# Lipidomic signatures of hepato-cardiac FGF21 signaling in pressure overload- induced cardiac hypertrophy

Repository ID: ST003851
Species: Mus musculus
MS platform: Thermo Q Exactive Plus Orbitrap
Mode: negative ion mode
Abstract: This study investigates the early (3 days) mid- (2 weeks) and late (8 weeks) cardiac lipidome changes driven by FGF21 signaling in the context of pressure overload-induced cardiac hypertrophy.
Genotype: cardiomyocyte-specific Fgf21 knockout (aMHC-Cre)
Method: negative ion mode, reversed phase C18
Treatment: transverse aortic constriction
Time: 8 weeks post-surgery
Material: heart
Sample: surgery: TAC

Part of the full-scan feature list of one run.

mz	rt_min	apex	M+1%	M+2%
1005.6070	13.18	1.7e5	-	-
718.5752	13.18	1.1e5	-	-
265.0106	13.18	9.2e4	-	-
523.0402	13.18	7.9e4	-	-
187.0966	13.18	7.7e4	-	-
248.9955	13.18	7.6e4	-	-
543.0466	13.18	7.2e4	-	-
791.5438	13.18	6.9e4	-	-
152.8853	13.18	6.6e4	-	-
191.0816	13.18	6.6e4	-	-
493.0496	13.18	6.0e4	-	-
980.5902	13.20	4.3e5	47	-
1141.8442	13.20	3.2e5	79	-
626.5481	13.20	2.7e5	35	-
979.5915	13.20	2.6e5	-	-
709.6470	13.20	2.3e5	55	-
598.5172	13.20	2.2e5	-	-
772.6312	13.20	2.2e5	-	-
735.5813	13.20	2.1e5	60	-
760.5849	13.20	1.2e5	-	-
563.0160	13.20	9.0e4	-	-
723.5354	13.20	8.8e4	-	-
565.0492	13.20	7.6e4	-	-
597.0188	13.20	6.8e4	-	-
803.6295	13.20	6.6e4	-	-
160.8876	13.20	6.3e4	-	-
581.0440	13.20	6.2e4	-	-
445.0118	13.20	6.1e4	-	-
899.6467	13.22	2.6e5	60	-
701.5843	13.22	1.3e5	69	-
815.5623	13.22	1.3e5	-	-
743.5949	13.22	1.1e5	-	-
870.6606	13.22	1.1e5	-	-
1007.8978	13.22	9.8e4	-	-
695.5048	13.22	6.9e4	-	-
575.0528	13.22	6.1e4	-	-
844.6435	13.24	4.3e5	49	-
863.6865	13.24	2.3e5	63	-
481.3326	13.24	1.3e5	-	-
381.0199	13.24	1.0e5	-	-
547.0216	13.24	9.5e4	-	-
262.9951	13.24	8.8e4	-	-
224.9951	13.24	8.6e4	-	-
527.0347	13.24	8.2e4	-	-
230.9878	13.24	6.8e4	-	-
1009.5693	13.25	8.4e4	-	-
774.5453	13.25	8.3e4	-	-
182.9865	13.25	6.7e4	-	-
317.0062	13.25	6.4e4	-	-
851.6139	13.26	1.1e5	-	-
850.6106	13.26	1.1e5	-	-
435.0273	13.26	8.2e4	-	-
974.6166	13.26	8.0e4	80	-
477.0380	13.26	7.5e4	-	-
455.0143	13.26	7.1e4	-	-
673.0511	13.26	6.6e4	-	-
595.0403	13.26	6.0e4	-	-
877.6293	13.28	2.5e5	58	-
210.8478	13.28	1.8e5	-	-
176.8583	13.28	1.5e5	-	-
405.0173	13.28	1.1e5	-	-
323.0138	13.28	1.1e5	-	-
194.9877	13.28	9.4e4	-	-
257.0051	13.28	9.3e4	-	-
593.0438	13.28	7.6e4	-	-
397.0311	13.28	7.6e4	-	-
421.0117	13.28	7.2e4	-	-
599.0348	13.28	7.2e4	-	-
289.0118	13.28	7.1e4	-	-
299.0153	13.28	6.9e4	-	-
389.0062	13.28	6.7e4	-	-
601.0307	13.28	6.6e4	-	-
784.5874	13.28	6.6e4	-	-
675.0472	13.28	6.5e4	-	-
685.0510	13.28	6.3e4	-	-
854.5021	13.29	1.1e5	-	-
883.6923	13.29	9.9e4	66	-
903.5063	13.29	9.2e4	-	-
202.9929	13.29	8.9e4	-	-
231.0047	13.29	8.8e4	-	-
495.0287	13.29	8.5e4	-	-
269.0020	13.29	7.6e4	-	-
591.0477	13.29	7.2e4	-	-
307.0024	13.29	6.9e4	-	-
591.0277	13.29	6.2e4	-	-
336.9933	13.29	6.0e4	-	-
872.6177	13.31	1.8e5	-	-
169.0070	13.31	7.0e4	-	-
621.0379	13.31	6.1e4	-	-
449.0237	13.31	6.0e4	-	-
367.0039	13.31	6.0e4	-	-
816.5926	13.32	1.4e5	-	-
230.9881	13.32	7.7e4	-	-
657.0564	13.32	6.9e4	-	-
888.6626	13.32	6.8e4	-	-
665.0437	13.32	6.4e4	-	-
303.0074	13.32	6.3e4	-	-
1187.7523	13.34	1.5e5	63	-
631.0412	13.34	6.1e4	-	-
224.9979	13.34	6.0e4	-	-
936.6715	13.35	1.1e5	-	-
485.0246	13.35	7.3e4	-	-
315.0077	13.37	8.4e4	-	-
910.6557	13.38	1.4e5	73	-
212.9973	13.38	9.4e4	-	-
469.0296	13.38	8.6e4	-	-
417.0173	13.38	6.8e4	-	-
467.0341	13.38	6.2e4	-	-
242.9057	13.40	3.3e5	-	-
243.8240	13.40	3.2e5	-	-
240.8250	13.40	3.0e5	-	-
244.8228	13.40	3.0e5	-	-
199.8502	13.40	2.7e5	-	-
336.8563	13.40	2.4e5	-	-
210.8479	13.40	2.3e5	-	-
242.8233	13.40	2.2e5	-	-
248.8257	13.40	1.9e5	-	-
176.8584	13.40	1.9e5	-	-
201.8582	13.40	1.9e5	-	-
205.8770	13.40	1.7e5	-	-
161.9124	13.40	1.5e5	-	-
726.5815	13.40	1.3e5	-	-
335.8567	13.40	1.2e5	-	-
387.0267	13.40	1.1e5	-	-
218.8772	13.40	1.0e5	-	-
207.0043	13.40	8.1e4	-	-
463.0226	13.40	7.7e4	-	-
365.0247	13.40	7.7e4	-	-
216.8532	13.40	7.5e4	-	-
177.9075	13.40	6.3e4	-	-
164.9957	13.40	6.1e4	-	-
205.0085	13.40	6.0e4	-	-
871.6639	13.41	4.4e5	-	-
804.5928	13.41	3.1e5	64	-
245.8242	13.41	1.9e5	-	-
333.8565	13.41	1.7e5	-	-
332.8557	13.41	9.6e4	-	-
198.8635	13.41	9.4e4	-	-
391.0025	13.41	8.3e4	-	-
798.6028	13.44	4.0e5	40	-
818.6298	13.44	1.9e5	-	-
804.5812	13.46	3.4e5	-	-
912.6716	13.46	2.4e5	54	-
451.0392	13.46	1.1e5	-	-
876.6818	13.46	9.0e4	-	-
713.6212	13.47	1.2e5	-	-
415.0216	13.47	8.7e4	-	-
160.9726	13.47	7.4e4	-	-
559.0411	13.47	7.2e4	-	-
742.5766	13.47	7.2e4	-	-
184.0969	13.47	6.7e4	-	-
848.6190	13.48	4.0e5	53	-
247.8922	13.48	3.3e5	-	-
217.8776	13.48	2.3e5	-	-
806.6086	13.48	1.9e5	-	-
171.8842	13.48	1.5e5	-	-
850.6671	13.48	1.4e5	-	-
233.9303	13.48	1.2e5	-	-
437.0233	13.48	9.9e4	-	-
219.8748	13.48	8.8e4	-	-
190.8583	13.48	8.2e4	-	-
433.0118	13.48	8.0e4	-	-
249.8919	13.48	7.7e4	-	-
483.0453	13.48	7.2e4	-	-
533.0429	13.48	6.6e4	-	-
603.0475	13.48	6.3e4	-	-
284.9972	13.48	6.2e4	-	-
575.0531	13.48	6.0e4	-	-
337.0298	13.50	9.0e4	-	-
635.0541	13.50	6.5e4	-	-
907.6951	13.52	1.2e5	-	-
827.5992	13.52	7.8e4	-	-
230.9879	13.52	6.7e4	-	-
615.0461	13.53	7.0e4	-	-
695.5046	13.53	6.1e4	-	-
835.6481	13.55	3.6e5	54	32
913.6632	13.55	2.3e5	45	-
785.6441	13.55	1.6e5	-	-
993.6077	13.55	1.6e5	-	-
231.9313	13.55	7.3e4	-	-
946.6917	13.55	7.2e4	-	-
714.6253	13.55	6.9e4	-	-
326.1840	13.55	6.1e4	-	-
1007.8981	13.55	6.1e4	-	-
959.6536	13.56	4.3e5	74	25
637.5895	13.56	4.3e5	32	-
785.6575	13.56	3.2e5	61	-
1141.8443	13.56	2.9e5	-	-
994.6065	13.56	2.8e5	60	-
877.7028	13.56	2.6e5	62	-
654.5801	13.56	1.5e5	-	-
279.1716	13.56	1.5e5	-	-
824.6164	13.56	1.2e5	-	-
1143.8496	13.56	1.1e5	-	-
861.5943	13.56	9.3e4	-	-
230.9881	13.56	8.5e4	-	-
369.0362	13.56	7.7e4	-	-
653.0449	13.56	7.0e4	-	-
271.0011	13.56	6.7e4	-	-
587.0356	13.56	6.6e4	-	-
